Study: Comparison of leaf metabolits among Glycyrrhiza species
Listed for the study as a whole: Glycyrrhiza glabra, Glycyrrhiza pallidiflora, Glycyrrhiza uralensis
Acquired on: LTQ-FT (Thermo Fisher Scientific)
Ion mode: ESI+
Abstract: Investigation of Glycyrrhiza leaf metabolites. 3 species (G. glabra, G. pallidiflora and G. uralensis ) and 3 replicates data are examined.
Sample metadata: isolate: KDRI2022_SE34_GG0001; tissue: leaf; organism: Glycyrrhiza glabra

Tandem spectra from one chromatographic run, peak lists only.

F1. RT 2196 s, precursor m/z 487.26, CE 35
m/z       Rel. Int.
-------------------
221.20    685
283.11    1440
295.06    355
307.09    454
317.21    9999
325.17    6786
397.29    358
427.16    443
431.24    529
443.23    6196
451.11    445
459.16    365
469.21    3122
478.46    361

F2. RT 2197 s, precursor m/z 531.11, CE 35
m/z       Rel. Int.
-------------------
283.08    9999

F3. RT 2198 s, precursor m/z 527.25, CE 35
m/z       Rel. Int.
-------------------
279.31    211
423.34    126
441.26    475
465.30    1066
483.30    5097
509.26    9999

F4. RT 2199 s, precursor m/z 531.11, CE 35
m/z       Rel. Int.
-------------------
283.10    9999

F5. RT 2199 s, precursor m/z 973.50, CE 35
m/z       Rel. Int.
-------------------
629.34    1244
647.45    2060
725.42    1677
810.45    1775
811.38    6078
885.24    1388
887.27    1882
923.53    1422
928.68    2534
929.50    9999
940.65    1366
941.43    5434
954.40    1450
955.26    6122

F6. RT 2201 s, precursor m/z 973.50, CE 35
m/z       Rel. Int.
-------------------
503.07    4585
647.29    1044
745.20    1483
792.45    1028
810.76    2690
811.43    3342
843.95    1769
923.37    2369
928.63    2561
929.41    7773
940.24    6943
941.33    9999
954.76    4016
955.49    5766

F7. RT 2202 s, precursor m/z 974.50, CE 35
m/z       Rel. Int.
-------------------
503.10    1814
504.21    1363
729.28    1188
780.29    1272
812.34    3808
844.96    3977
900.69    1147
924.35    1832
930.20    8105
941.43    1704
942.34    9999
955.71    3144
956.43    8393
957.36    1291

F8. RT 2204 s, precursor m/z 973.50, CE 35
m/z       Rel. Int.
-------------------
453.24    861
503.13    8002
760.32    865
778.38    958
779.34    941
810.23    768
811.14    2851
885.42    979
923.41    970
929.39    4946
940.30    5961
941.33    9999
954.39    1199
955.40    4555

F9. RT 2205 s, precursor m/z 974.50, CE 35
m/z       Rel. Int.
-------------------
503.08    9999
504.20    5444
776.63    1230
780.41    1147
811.12    1808
812.24    3762
827.46    1695
845.25    3708
888.31    1570
924.45    2123
930.17    5825
942.28    6713
956.31    7372
957.28    1218

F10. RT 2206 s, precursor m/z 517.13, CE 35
m/z       Rel. Int.
-------------------
269.11    9999

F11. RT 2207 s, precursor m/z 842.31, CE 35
m/z       Rel. Int.
-------------------
297.12    6118
353.10    9667
363.10    4943
371.16    3527
377.24    3210
395.21    5551
419.21    9999
437.20    4831
443.13    4643
461.22    5239
523.15    3298
547.13    3681
577.09    3825
806.99    3332

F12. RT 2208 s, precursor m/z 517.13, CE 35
m/z       Rel. Int.
-------------------
269.10    9999

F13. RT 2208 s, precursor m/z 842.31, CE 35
m/z       Rel. Int.
-------------------
265.18    3327
297.14    5663
353.05    9403
363.15    4912
377.17    3650
395.20    5781
419.15    9999
437.22    4216
443.23    4355
461.25    4816
523.21    3581
541.05    3640
771.06    3598
806.98    3947

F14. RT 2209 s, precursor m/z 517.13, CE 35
m/z       Rel. Int.
-------------------
269.11    9999

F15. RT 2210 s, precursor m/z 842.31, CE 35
m/z       Rel. Int.
-------------------
297.13    5912
353.16    9355
363.22    5039
371.16    3769
377.21    3542
395.14    5917
419.14    9999
437.11    4050
443.20    4523
461.14    5297
541.12    3305
577.03    3632
788.91    3305
806.94    4118

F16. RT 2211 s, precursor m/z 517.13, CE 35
m/z       Rel. Int.
-------------------
269.09    9999

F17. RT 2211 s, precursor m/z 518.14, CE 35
m/z       Rel. Int.
-------------------
269.17    6420
270.14    9999

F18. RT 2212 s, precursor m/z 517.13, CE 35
m/z       Rel. Int.
-------------------
269.09    9999

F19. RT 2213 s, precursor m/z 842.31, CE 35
m/z       Rel. Int.
-------------------
297.11    8110
339.16    4209
353.11    9760
363.25    6425
371.09    3715
377.25    4487
395.20    6938
419.26    9999
437.17    5063
443.17    4580
461.16    5649
523.13    4748
541.16    4807
806.91    5068

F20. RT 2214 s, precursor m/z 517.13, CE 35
m/z       Rel. Int.
-------------------
269.10    9999

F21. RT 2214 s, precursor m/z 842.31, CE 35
m/z       Rel. Int.
-------------------
297.11    7734
339.14    4782
353.21    9999
363.18    4133
371.17    3144
395.18    6196
419.16    8451
437.18    4482
443.13    3274
461.23    4250
523.09    3974
541.15    4702
577.04    3369
806.89    3239

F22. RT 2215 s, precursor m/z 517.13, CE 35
m/z       Rel. Int.
-------------------
269.09    9999

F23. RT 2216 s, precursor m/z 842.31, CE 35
m/z       Rel. Int.
-------------------
297.13    6806
339.13    4257
353.09    9999
363.13    4328
371.10    3191
395.17    6381
419.25    7245
437.23    4348
461.13    2641
523.08    2871
541.28    3357
577.07    2873
797.28    3584
806.82    2798

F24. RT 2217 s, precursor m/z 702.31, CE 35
m/z       Rel. Int.
-------------------
339.11    723
345.05    419
357.10    3315
359.16    1043
380.21    585
413.16    3901
415.09    1881
505.23    771
517.23    1141
555.25    432
573.16    9999
613.29    2395
634.19    287
684.22    546

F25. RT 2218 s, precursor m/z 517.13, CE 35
m/z       Rel. Int.
-------------------
269.13    9999

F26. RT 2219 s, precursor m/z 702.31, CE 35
m/z       Rel. Int.
-------------------
288.13    329
339.11    613
345.19    378
357.19    3630
359.11    903
380.24    544
413.16    4113
415.16    1788
505.13    776
517.13    1334
573.16    9999
613.32    2495
634.19    307
684.21    591

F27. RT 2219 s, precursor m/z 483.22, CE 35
m/z       Rel. Int.
-------------------
185.06    213
203.07    1296
247.15    294
259.14    2425
303.17    883
321.18    9999
322.30    436
455.24    2005
456.19    164
465.26    635

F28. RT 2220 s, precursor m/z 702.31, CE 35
m/z       Rel. Int.
-------------------
288.10    258
339.19    666
345.09    453
357.14    3349
359.20    1108
380.37    545
413.23    3938
415.25    1733
505.15    733
517.14    1219
573.15    9999
613.23    2458
634.13    298
684.30    530

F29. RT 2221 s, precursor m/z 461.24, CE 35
m/z       Rel. Int.
-------------------
250.21    807
299.19    1881
325.22    1683
337.08    824
351.27    777
369.39    1112
389.22    8842
401.06    890
405.15    1218
416.70    1182
417.33    878
433.42    794
443.20    9999
451.95    1516

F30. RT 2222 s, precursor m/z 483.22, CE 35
m/z       Rel. Int.
-------------------
185.06    147
203.12    1398
247.10    318
259.08    2276
303.16    959
321.20    9999
322.26    435
363.20    130
439.20    198
455.22    2009
456.25    171
465.33    675
466.32    111

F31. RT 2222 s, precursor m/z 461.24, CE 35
m/z       Rel. Int.
-------------------
250.08    1409
250.89    1003
299.10    2490
317.10    4262
369.31    1489
373.18    3415
387.18    898
389.09    5839
405.26    902
415.19    1783
417.18    1058
433.31    1361
443.20    9999
451.56    1295

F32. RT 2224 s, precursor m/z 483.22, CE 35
m/z       Rel. Int.
-------------------
185.05    231
203.13    1290
247.19    397
259.09    2837
260.26    138
303.21    1017
321.19    9999
322.21    336
439.29    387
455.26    1972
456.41    193
465.26    902

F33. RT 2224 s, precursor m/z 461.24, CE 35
m/z       Rel. Int.
-------------------
250.25    2722
299.18    3527
317.06    3576
337.24    1443
373.27    6215
387.22    2888
389.13    7558
405.33    2605
417.19    2942
429.32    1421
442.68    1456
443.35    9999
444.42    1308
451.65    3603

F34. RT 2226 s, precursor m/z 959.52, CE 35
m/z       Rel. Int.
-------------------
469.29    923
569.37    629
621.21    1061
631.37    5449
632.21    498
698.45    384
699.35    765
711.30    327
731.33    9999
732.44    582
783.39    646
797.43    2527
915.42    2301
941.35    1070

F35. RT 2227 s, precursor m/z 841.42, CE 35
m/z       Rel. Int.
-------------------
435.39    693
453.37    5034
471.22    4819
575.40    768
593.30    682
615.39    1276
629.25    4797
647.05    1205
679.33    1615
796.32    2180
797.30    9999
809.52    659
822.46    1222
823.23    2966

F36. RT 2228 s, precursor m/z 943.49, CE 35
m/z       Rel. Int.
-------------------
449.25    685
537.11    840
622.47    551
695.20    1059
781.41    765
839.54    508
855.41    2612
857.30    1344
881.40    624
899.28    9999
907.15    479
911.38    659
925.19    3530
926.18    494

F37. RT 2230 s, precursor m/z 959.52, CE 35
m/z       Rel. Int.
-------------------
469.34    1092
503.15    2070
569.29    1456
621.25    2459
631.29    8764
632.55    993
711.31    1382
731.34    9999
732.55    955
797.34    3686
811.22    1295
871.26    928
915.29    8334
941.24    3493

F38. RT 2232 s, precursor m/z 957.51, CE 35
m/z       Rel. Int.
-------------------
531.27    1137
630.91    668
631.53    634
697.35    1177
709.25    659
729.35    1673
748.64    681
781.26    1792
795.50    1731
859.42    1289
911.30    526
913.31    9999
938.27    889
939.35    3496

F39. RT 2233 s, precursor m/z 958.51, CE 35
m/z       Rel. Int.
-------------------
469.11    954
621.19    3454
631.23    2983
632.28    1046
730.42    959
731.36    3906
782.42    868
796.29    2541
860.47    1379
869.29    964
914.35    9999
915.36    986
926.39    794
940.21    4248

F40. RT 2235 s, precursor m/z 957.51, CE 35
m/z       Rel. Int.
-------------------
631.27    1535
697.39    814
729.38    1179
749.52    1214
777.51    601
781.24    799
795.44    2374
828.27    538
853.51    1042
859.38    1531
913.29    9999
925.19    676
938.95    1647
939.67    1400

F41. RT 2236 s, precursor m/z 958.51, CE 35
m/z       Rel. Int.
-------------------
621.12    2610
631.13    3645
632.33    2180
730.20    2119
731.40    3227
750.30    1725
782.35    2181
796.43    3393
797.22    4924
854.43    2101
860.55    3017
914.47    9999
926.25    2278
940.29    7983

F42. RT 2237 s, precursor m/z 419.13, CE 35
m/z       Rel. Int.
-------------------
257.08    9999
401.12    219

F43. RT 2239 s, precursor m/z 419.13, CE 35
m/z       Rel. Int.
-------------------
257.07    9999
401.00    253

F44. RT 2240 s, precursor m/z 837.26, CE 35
m/z       Rel. Int.
-------------------
323.12    4416
341.21    2304
571.10    1799
589.21    2132
660.42    1450
674.09    1539
675.22    2214
749.36    1565
792.36    4946
793.28    9999
801.42    1659
805.29    2605
818.30    5268
819.35    8080

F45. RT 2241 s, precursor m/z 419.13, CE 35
m/z       Rel. Int.
-------------------
257.07    9999
401.13    242

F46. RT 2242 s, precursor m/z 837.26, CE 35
m/z       Rel. Int.
-------------------
323.21    2175
589.31    1774
674.27    1240
675.29    3361
751.49    1503
769.28    2340
775.44    1360
776.87    1288
787.17    1821
791.72    1130
793.19    9999
805.20    5288
818.48    5400
819.30    5102

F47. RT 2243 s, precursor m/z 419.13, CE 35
m/z       Rel. Int.
-------------------
257.06    9999
383.15    103
401.09    294

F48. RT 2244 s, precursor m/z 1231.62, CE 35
m/z       Rel. Int.
-------------------
491.30    3264
549.26    2917
695.23    2734
894.37    2949
923.73    1605
971.43    4597
983.44    3608
1061.54   1592
1071.43   2744
1073.35   2563
1102.50   2289
1158.17   1608
1187.36   9999
1213.48   3774

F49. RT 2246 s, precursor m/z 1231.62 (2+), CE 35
m/z       Rel. Int.
-------------------
528.91    1843
791.61    2973
907.60    2021
910.45    2390
971.36    6059
972.63    2024
1011.51   2384
1068.83   2529
1069.53   3059
1075.37   2558
1102.31   3979
1143.91   2417
1187.60   9999
1213.52   3347

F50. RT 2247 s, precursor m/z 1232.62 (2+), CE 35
m/z       Rel. Int.
-------------------
761.55    2314
822.26    5956
886.46    2323
934.59    2778
972.40    2474
984.40    2639
1052.61   6049
1070.38   6684
1144.66   2252
1168.39   2248
1188.02   9999
1188.70   8520
1213.69   4606
1214.77   6337

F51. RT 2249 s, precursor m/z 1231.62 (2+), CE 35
m/z       Rel. Int.
-------------------
550.33    1920
648.78    1634
767.30    1456
791.35    2546
811.52    1787
898.78    1337
971.27    5688
972.28    4165
1024.33   1373
1032.45   1405
1069.30   2929
1187.48   9999
1193.14   1836
1213.64   2805

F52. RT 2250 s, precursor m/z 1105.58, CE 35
m/z       Rel. Int.
-------------------
668.44    1600
669.34    1074
768.49    1643
783.58    1395
857.29    1225
863.52    2734
896.44    1791
948.60    2873
994.36    1114
1043.19   1300
1061.28   5190
1077.67   9999
1087.29   5991
1088.22   1451

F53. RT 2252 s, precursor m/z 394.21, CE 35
m/z       Rel. Int.
-------------------
127.08    674
144.97    279
212.97    179
219.12    125
230.91    2502
237.18    225
248.95    9999
255.10    179
266.11    261
284.16    170
323.19    240
340.99    884
358.57    302
359.19    547

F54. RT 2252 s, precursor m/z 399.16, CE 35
m/z       Rel. Int.
-------------------
227.13    202
243.11    2890
245.18    116
271.18    342
287.06    9999
289.11    355
313.21    410
337.26    170
355.21    7675

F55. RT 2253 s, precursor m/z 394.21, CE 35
m/z       Rel. Int.
-------------------
126.99    718
145.05    307
213.07    127
219.13    162
230.95    2729
237.21    180
248.92    9999
255.13    166
266.14    250
284.04    127
323.10    298
341.11    965
358.93    835

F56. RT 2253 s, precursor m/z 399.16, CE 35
m/z       Rel. Int.
-------------------
201.06    114
227.18    208
243.06    2722
271.14    258
287.04    9999
289.08    351
313.16    443
337.27    191
355.19    7763
381.17    107

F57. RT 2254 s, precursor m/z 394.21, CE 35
m/z       Rel. Int.
-------------------
126.99    824
145.04    441
230.51    507
231.11    2534
237.08    226
248.44    1922
249.07    9999
255.21    176
266.08    290
284.14    194
323.13    379
341.17    1041
358.59    275
359.21    596

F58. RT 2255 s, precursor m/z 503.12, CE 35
m/z       Rel. Int.
-------------------
255.07    9999
417.03    1388
459.16    166
485.11    157

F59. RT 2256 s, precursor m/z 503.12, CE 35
m/z       Rel. Int.
-------------------
255.11    9999
417.03    1372
459.15    143
485.05    135

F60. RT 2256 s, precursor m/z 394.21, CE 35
m/z       Rel. Int.
-------------------
127.02    613
144.95    263
212.88    244
218.99    165
230.94    2634
237.15    186
248.92    9999
255.05    158
266.05    299
284.13    179
323.30    194
340.51    153
341.20    876
359.09    671

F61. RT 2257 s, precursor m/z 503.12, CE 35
m/z       Rel. Int.
-------------------
255.09    9999
417.11    1440
459.15    155
485.10    163

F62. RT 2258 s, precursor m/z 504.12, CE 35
m/z       Rel. Int.
-------------------
255.08    6259
256.06    9999
417.00    304
418.02    2013
460.14    249
486.05    260

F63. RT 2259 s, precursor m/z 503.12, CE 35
m/z       Rel. Int.
-------------------
255.09    9999
417.04    1439
459.15    181
485.10    153

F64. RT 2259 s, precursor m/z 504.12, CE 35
m/z       Rel. Int.
-------------------
255.10    6401
256.08    9999
417.20    482
418.08    1914
460.04    278
486.07    275

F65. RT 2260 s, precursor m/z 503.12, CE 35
m/z       Rel. Int.
-------------------
255.09    9999
341.16    133
417.05    1463
459.09    155
485.13    137

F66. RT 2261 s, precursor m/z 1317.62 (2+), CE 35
m/z       Rel. Int.
-------------------
599.38    1157
802.30    990
809.39    1045
823.36    1418
865.19    1240
893.55    1106
903.75    1133
923.72    1681
969.58    9999
1013.56   9091
1131.62   1354
1173.56   5844
1273.38   6484
1275.41   867

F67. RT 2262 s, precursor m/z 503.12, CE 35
m/z       Rel. Int.
-------------------
255.08    9999
341.19    203
417.05    1427
459.04    173
485.09    158

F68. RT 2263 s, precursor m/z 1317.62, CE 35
m/z       Rel. Int.
-------------------
533.16    1210
643.62    619
793.30    729
809.18    789
865.59    506
893.54    630
908.48    558
969.55    5307
995.39    790
1013.56   4060
1057.28   648
1173.69   1957
1231.48   854
1273.45   9999

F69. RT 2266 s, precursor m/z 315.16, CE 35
m/z       Rel. Int.
-------------------
259.14    141
283.20    206
297.18    9999
300.07    389

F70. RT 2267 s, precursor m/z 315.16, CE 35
m/z       Rel. Int.
-------------------
283.16    144
297.19    9999
300.08    263

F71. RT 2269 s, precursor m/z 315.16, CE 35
m/z       Rel. Int.
-------------------
259.16    195
283.06    318
297.16    9999
300.11    615

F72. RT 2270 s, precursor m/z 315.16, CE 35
m/z       Rel. Int.
-------------------
259.17    267
283.16    334
297.15    9999
300.16    472

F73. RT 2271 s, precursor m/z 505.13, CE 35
m/z       Rel. Int.
-------------------
153.09    502
195.17    133
257.08    9999
281.18    732
299.13    1332
323.18    537
347.10    110
365.10    853
451.15    170
469.02    920
487.03    1141

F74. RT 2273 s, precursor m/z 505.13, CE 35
m/z       Rel. Int.
-------------------
153.08    437
195.13    106
257.12    9999
281.23    679
299.10    1238
323.12    571
365.14    969
383.06    100
451.08    134
469.06    885
487.05    1221

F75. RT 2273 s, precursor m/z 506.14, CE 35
m/z       Rel. Int.
-------------------
153.00    561
154.09    263
257.09    6240
258.11    9999
281.12    287
282.15    809
299.17    724
300.19    1374
323.10    231
324.20    865
365.22    253
366.13    1224
470.07    1567
488.04    2235

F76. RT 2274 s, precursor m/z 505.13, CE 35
m/z       Rel. Int.
-------------------
153.03    497
195.04    121
257.11    9999
281.11    724
299.12    1357
323.11    578
347.20    133
365.11    881
451.10    135
469.11    903
487.02    1163

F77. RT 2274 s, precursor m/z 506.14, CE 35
m/z       Rel. Int.
-------------------
153.02    550
154.10    244
257.08    6459
258.11    9999
281.10    361
282.12    809
299.13    682
300.11    1445
324.21    791
365.29    314
366.20    1236
452.08    263
470.07    1533
488.05    2098

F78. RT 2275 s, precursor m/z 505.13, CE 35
m/z       Rel. Int.
-------------------
153.14    485
195.10    155
257.07    9999
281.10    713
299.11    1277
323.13    600
347.08    117
365.12    923
451.11    142
469.05    816
487.10    1185

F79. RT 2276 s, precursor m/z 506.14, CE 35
m/z       Rel. Int.
-------------------
153.02    560
154.13    261
257.09    6069
258.13    9999
281.18    370
282.21    805
299.10    589
300.16    1523
323.11    230
324.19    595
365.24    202
366.21    1121
470.01    1410
488.12    2159

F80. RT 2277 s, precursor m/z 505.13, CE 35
m/z       Rel. Int.
-------------------
153.09    495
195.14    125
257.10    9999
281.20    691
299.13    1272
323.17    586
347.18    105
365.12    966
451.20    110
469.07    875
487.06    1147

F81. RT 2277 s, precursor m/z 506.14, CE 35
m/z       Rel. Int.
-------------------
153.04    609
154.11    258
257.08    6264
258.09    9999
281.13    370
282.20    857
299.12    682
300.10    1467
323.20    232
324.22    701
366.16    1308
452.08    234
470.05    1623
488.06    2192

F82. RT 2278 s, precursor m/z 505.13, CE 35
m/z       Rel. Int.
-------------------
153.04    532
195.08    135
257.06    9999
281.08    798
299.16    1330
323.20    540
365.09    895
451.10    148
469.06    893
487.04    1180

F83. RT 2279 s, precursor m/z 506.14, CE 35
m/z       Rel. Int.
-------------------
153.02    576
154.17    241
257.07    6381
258.10    9999
281.18    364
282.13    822
299.12    615
300.08    1560
323.19    179
324.23    723
366.21    1265
452.08    265
470.05    1478
488.05    2156

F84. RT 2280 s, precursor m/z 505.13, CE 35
m/z       Rel. Int.
-------------------
153.13    514
195.14    138
257.08    9999
281.18    688
299.18    1236
323.09    595
365.14    909
451.02    141
469.13    907
487.05    1144

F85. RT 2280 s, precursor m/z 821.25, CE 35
m/z       Rel. Int.
-------------------
335.16    1965
367.19    4799
481.17    2344
499.06    7660
517.09    2834
555.18    9999
573.09    3674
682.46    2112
733.42    2827
747.13    2008
765.02    4694
777.34    3945
803.11    7328
812.70    2688

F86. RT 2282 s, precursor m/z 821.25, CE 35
m/z       Rel. Int.
-------------------
311.11    2722
367.27    5190
481.07    2367
499.14    9252
517.00    3025
555.22    9999
573.04    4804
682.41    3232
733.47    3613
765.02    6161
777.36    5102
784.94    2617
803.14    7641
812.71    3083

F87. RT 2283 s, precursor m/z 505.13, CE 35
m/z       Rel. Int.
-------------------
153.10    467
195.12    156
257.09    9999
281.19    684
299.10    1324
323.09    554
347.16    119
365.10    816
383.13    100
451.07    137
469.04    881
487.05    1164

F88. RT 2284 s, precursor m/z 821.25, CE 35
m/z       Rel. Int.
-------------------
335.22    2243
367.15    5126
499.06    8163
517.10    2536
537.09    2229
555.10    9931
573.14    4265
614.90    2265
733.46    4772
735.04    2120
747.03    2214
765.04    5312
777.40    5717
803.02    9999

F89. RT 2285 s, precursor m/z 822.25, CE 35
m/z       Rel. Int.
-------------------
499.06    2193
668.55    2308
682.59    2231
691.16    1820
733.42    6664
734.39    3454
735.36    1705
765.00    1463
777.36    9999
778.40    3762
799.14    1365
803.27    2551
804.37    3557
812.92    5873

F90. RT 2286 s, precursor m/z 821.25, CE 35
m/z       Rel. Int.
-------------------
311.16    2536
367.23    3706
499.16    7895
517.06    2876
555.07    9999
573.24    4228
733.46    8749
735.37    2632
746.97    2612
765.19    4714
776.93    3684
777.53    9652
803.08    8651
804.39    2639

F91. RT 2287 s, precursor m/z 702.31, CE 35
m/z       Rel. Int.
-------------------
289.07    345
345.10    472
357.09    490
413.12    2666
505.16    339
517.21    624
573.18    9999
613.24    804
634.12    128
684.29    185
